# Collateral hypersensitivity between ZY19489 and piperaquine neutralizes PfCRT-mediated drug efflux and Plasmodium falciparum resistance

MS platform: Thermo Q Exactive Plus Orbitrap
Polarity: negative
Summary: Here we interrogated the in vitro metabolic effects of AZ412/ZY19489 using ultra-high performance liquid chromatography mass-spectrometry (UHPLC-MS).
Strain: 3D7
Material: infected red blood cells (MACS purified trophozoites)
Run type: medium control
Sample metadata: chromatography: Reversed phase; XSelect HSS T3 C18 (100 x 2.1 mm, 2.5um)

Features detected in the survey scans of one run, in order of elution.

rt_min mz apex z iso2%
0.54 116.072 1.7e5 - -
0.59 130.088 2.6e5 - -
0.79 111.020 1.9e5 - -
0.79 88.040 8.8e4 - -
0.83 172.994 6.8e4 - -
0.84 187.010 4.8e5 1 13
0.84 202.027 3.2e5 1 8
0.84 236.993 1.5e5 - -
0.84 343.038 9.3e4 1 33
0.84 359.016 8.2e4 - -
0.84 188.011 5.9e4 - -
0.84 229.057 5.5e4 - -
0.86 308.209 4.4e5 - -
0.87 299.007 1.6e5 - -
0.87 269.013 1.1e5 - -
0.88 283.029 3.9e5 1 13
0.88 381.010 5.9e4 - -
0.91 140.999 6.0e4 - -
0.95 141.034 7.3e4 - -
0.99 140.999 8.9e4 - -
1.00 141.005 7.8e4 - -
1.00 141.034 7.2e4 - -
1.00 309.212 7.1e4 - -
1.01 141.015 2.1e5 - -
1.06 248.187 1.4e5 1 -
1.06 340.198 1.2e5 - -
1.14 357.156 8.6e4 - -
1.15 128.036 8.5e4 - -
1.16 174.957 1.2e5 - -
1.17 112.052 4.1e5 1 -
1.19 223.014 7.8e4 - -
1.19 747.128 5.7e4 - -
1.20 583.121 7.7e4 - -
1.21 501.118 8.1e4 - -
1.22 173.105 4.4e5 1 -
1.22 537.018 3.4e5 - -
1.22 619.021 2.4e5 1 -
1.22 337.111 1.5e5 - -
1.22 783.028 1.2e5 1 -
1.22 797.546 1.2e5 - -
1.22 497.061 9.1e4 - -
1.22 579.065 7.5e4 - -
1.22 469.012 5.7e4 - -
1.23 169.048 5.7e5 - -
1.23 251.052 2.3e5 1 -
1.23 701.025 2.2e5 - -
1.23 171.028 1.6e5 - -
1.23 764.029 1.3e5 1 -
1.23 140.778 1.2e5 - -
1.23 674.039 1.2e5 - -
1.23 650.014 1.1e5 - -
1.23 391.108 1.0e5 - -
1.23 305.014 9.5e4 - -
1.23 756.544 9.1e4 2 -
1.23 374.007 8.0e4 - -
1.24 209.005 5.2e5 - -
1.24 455.015 3.6e5 1 -
1.24 756.042 2.6e5 1 -
1.24 157.012 1.2e5 - -
1.24 723.028 8.6e4 - -
1.24 181.072 8.5e4 - -
1.24 151.061 7.9e4 - -
1.24 661.068 7.5e4 - -
1.24 119.035 7.0e4 - -
1.24 473.111 6.7e4 - -
1.24 555.115 5.8e4 - -
1.25 223.015 1.1e5 - -
1.25 309.105 1.1e5 - -
1.25 715.542 9.3e4 - -
1.27 141.029 2.2e5 - -
1.27 131.046 1.4e5 - -
1.30 213.050 2.5e5 - -
1.30 141.036 1.3e5 - -
1.31 141.029 1.6e5 - -
1.32 209.005 3.9e5 - -
1.32 179.056 2.4e5 - -
1.32 141.005 1.9e5 - -
1.33 140.999 2.4e5 - -
1.35 649.011 5.9e5 - -
1.35 127.997 5.9e5 - -
1.35 731.014 4.4e5 1 -
1.35 238.994 3.9e5 - -
1.35 140.778 1.8e5 - -
1.35 87.009 6.9e4 - -
1.35 141.258 6.1e4 - -
1.36 209.005 6.2e5 - -
1.36 665.125 5.5e5 1 -
1.36 89.024 4.7e5 - -
1.36 747.128 3.9e5 1 -
1.36 171.028 3.6e5 - -
1.36 157.012 3.1e5 - -
1.36 181.072 3.1e5 - -
1.36 227.102 3.1e5 - -
1.36 151.061 2.9e5 - -
1.36 553.038 2.1e5 - -
1.36 333.055 2.1e5 - -
1.36 623.066 1.8e5 - -
1.36 210.000 1.6e5 - -
1.36 292.003 1.5e5 - -
1.36 627.020 1.4e5 - -
1.36 415.058 1.4e5 - -
1.36 402.038 1.4e5 - -
1.36 119.035 1.3e5 - -
1.36 391.108 1.3e5 - -
1.36 141.256 1.2e5 - -
1.36 484.041 1.0e5 - -
1.36 343.261 9.3e4 - -
1.36 353.085 9.1e4 - -
1.36 155.033 9.1e4 - -
1.36 121.051 9.0e4 - -
1.36 284.029 8.9e4 - -
1.36 101.025 8.5e4 - -
1.36 692.075 7.5e4 - -
1.36 760.062 7.4e4 - -
1.36 172.023 7.3e4 - -
1.36 202.016 6.9e4 - -
1.36 341.245 6.5e4 - -
1.36 482.076 6.4e4 - -
1.36 774.078 6.3e4 - -
1.36 786.078 6.3e4 - -
1.36 335.034 6.0e4 - -
1.36 566.045 5.9e4 - -
1.36 358.225 5.5e4 - -
1.37 365.033 6.1e5 1 16
1.37 447.036 5.6e5 1 16
1.37 268.042 5.0e5 1 -
1.37 131.083 4.9e5 - -
1.37 377.056 4.5e5 1 -
1.37 350.045 4.5e5 1 -
1.37 112.052 4.5e5 - -
1.37 156.028 4.2e5 - -
1.37 432.049 3.2e5 - -
1.37 260.999 3.0e5 - -
1.37 459.060 2.7e5 - -
1.37 326.234 2.5e5 1 -
1.37 145.098 2.5e5 - -
1.37 318.069 2.0e5 - -
1.37 541.063 1.9e5 1 -
1.37 309.069 1.9e5 - -
1.37 320.035 1.9e5 - -
1.37 458.065 1.8e5 - -
1.37 321.081 1.8e5 - -
1.37 212.166 1.8e5 - -
1.37 529.039 1.8e5 - -
1.37 514.052 1.7e5 - -
1.37 343.002 1.6e5 - -
1.37 241.092 1.5e5 - -
1.37 540.067 1.5e5 - -
1.37 202.027 1.3e5 - -
1.37 114.020 1.3e5 - -
1.37 326.307 1.2e5 - -
1.37 238.031 1.2e5 - -
1.37 596.055 1.2e5 - -
1.37 111.020 1.2e5 - -
1.37 174.102 1.1e5 - -
1.37 400.072 1.1e5 - -
1.37 705.070 1.1e5 - -
1.37 611.043 1.1e5 - -
1.37 787.073 9.4e4 - -
1.37 473.075 9.4e4 - -
1.37 232.119 9.3e4 - -
1.37 435.088 9.3e4 - -
1.37 517.092 9.2e4 - -
1.37 622.071 9.1e4 - -
1.37 425.006 9.0e4 - -
1.37 678.059 8.9e4 - -
1.37 704.075 8.7e4 - -
1.37 681.098 8.6e4 - -
1.37 323.096 8.4e4 - -
1.37 302.198 8.0e4 - -
1.37 599.095 8.0e4 - -
1.37 399.324 7.9e4 - -
1.37 763.102 7.9e4 - -
1.37 222.135 7.5e4 - -
1.37 271.082 7.4e4 - -
1.37 270.244 7.1e4 - -
1.37 256.105 7.1e4 - -
1.37 709.023 7.0e4 - -
1.37 242.177 6.4e4 - -
1.37 464.136 6.2e4 - -
1.37 589.012 6.1e4 - -
1.37 316.250 5.9e4 - -
1.37 252.161 5.5e4 - -
1.37 227.065 5.2e5 - -
1.37 364.061 4.4e5 - -
1.37 294.058 3.9e5 1 14
1.37 214.182 3.8e5 1 -
1.37 233.103 3.4e5 - -
1.37 376.061 3.2e5 - -
1.37 145.087 3.0e5 - -
1.37 446.064 2.9e5 1 -
1.37 134.047 2.5e5 - -
1.37 210.150 2.4e5 - -
1.37 274.203 2.2e5 - -
1.37 528.068 1.8e5 - -
1.37 113.036 1.8e5 - -
1.37 115.077 1.7e5 - -
1.37 158.119 1.6e5 - -
1.37 128.036 1.4e5 - -
1.37 340.214 1.4e5 - -
